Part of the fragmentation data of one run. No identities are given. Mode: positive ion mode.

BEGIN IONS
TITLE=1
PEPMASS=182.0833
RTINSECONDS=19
65.039 9
77.039 12
91.054 100
92.058 7
95.049 28
105.044 5
107.049 28
119.049 16
123.043 6
136.075 6
END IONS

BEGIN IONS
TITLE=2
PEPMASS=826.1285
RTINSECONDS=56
188.072 36
189.075 8
205.096 14
206.100 5
622.029 100
623.033 14
644.007 6
END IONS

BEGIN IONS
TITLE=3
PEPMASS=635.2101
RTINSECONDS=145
90.976 8
110.074 10
122.072 32
123.076 13
124.087 10
443.138 13
444.149 8
461.147 16
617.199 12
635.202 100
END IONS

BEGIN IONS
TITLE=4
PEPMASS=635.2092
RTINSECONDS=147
110.071 9
122.071 67
123.078 28
124.087 26
193.031 8
282.116 11
443.140 15
461.147 19
617.193 16
635.206 100
END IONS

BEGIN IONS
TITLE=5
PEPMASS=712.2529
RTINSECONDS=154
327.048 10
345.061 100
346.065 26
404.120 6
404.148 7
507.115 10
546.372 7
582.043 6
626.725 5
712.245 56
END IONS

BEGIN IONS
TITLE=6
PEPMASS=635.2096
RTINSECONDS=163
110.071 11
122.071 32
123.078 12
124.086 17
193.031 7
282.115 8
443.137 7
461.147 5
617.191 8
635.202 100
END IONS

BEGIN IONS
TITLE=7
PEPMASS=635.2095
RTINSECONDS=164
110.071 9
122.071 46
123.077 14
124.088 17
282.113 7
443.137 7
589.198 17
590.202 6
617.189 12
635.202 100
END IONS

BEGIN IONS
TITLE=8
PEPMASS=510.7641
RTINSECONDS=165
70.065 7
110.072 6
213.086 14
215.136 11
230.114 100
231.117 12
239.114 6
454.204 7
467.010 6
482.201 29
END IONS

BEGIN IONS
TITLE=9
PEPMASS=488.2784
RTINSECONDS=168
86.096 21
96.078 9
141.103 15
148.059 15
155.117 19
183.112 12
197.133 10
200.139 100
201.143 12
228.133 23
END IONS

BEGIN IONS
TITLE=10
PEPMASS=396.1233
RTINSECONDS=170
243.088 58
244.090 15
279.087 19
334.138 17
335.061 16
355.068 18
359.068 19
373.083 28
377.145 100
378.150 26
END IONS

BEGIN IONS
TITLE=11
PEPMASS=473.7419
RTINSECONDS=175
70.065 9
86.096 100
148.061 14
199.181 61
226.119 18
227.175 42
262.142 13
341.146 12
373.177 11
470.775 10
END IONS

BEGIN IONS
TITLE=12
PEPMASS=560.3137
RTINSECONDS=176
70.065 10
173.132 8
183.112 8
199.109 11
203.103 82
229.159 12
233.164 13
234.121 20
300.155 100
301.160 18
END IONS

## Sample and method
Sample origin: Homo sapiens
Acquired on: maXis
Preparation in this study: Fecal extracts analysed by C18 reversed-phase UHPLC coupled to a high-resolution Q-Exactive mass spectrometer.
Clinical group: Crohn's disease
Material: feces
Data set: IBD Severity Part 2 Human Samples
Tags: Human, IBD, Fecal, Serum
Accession: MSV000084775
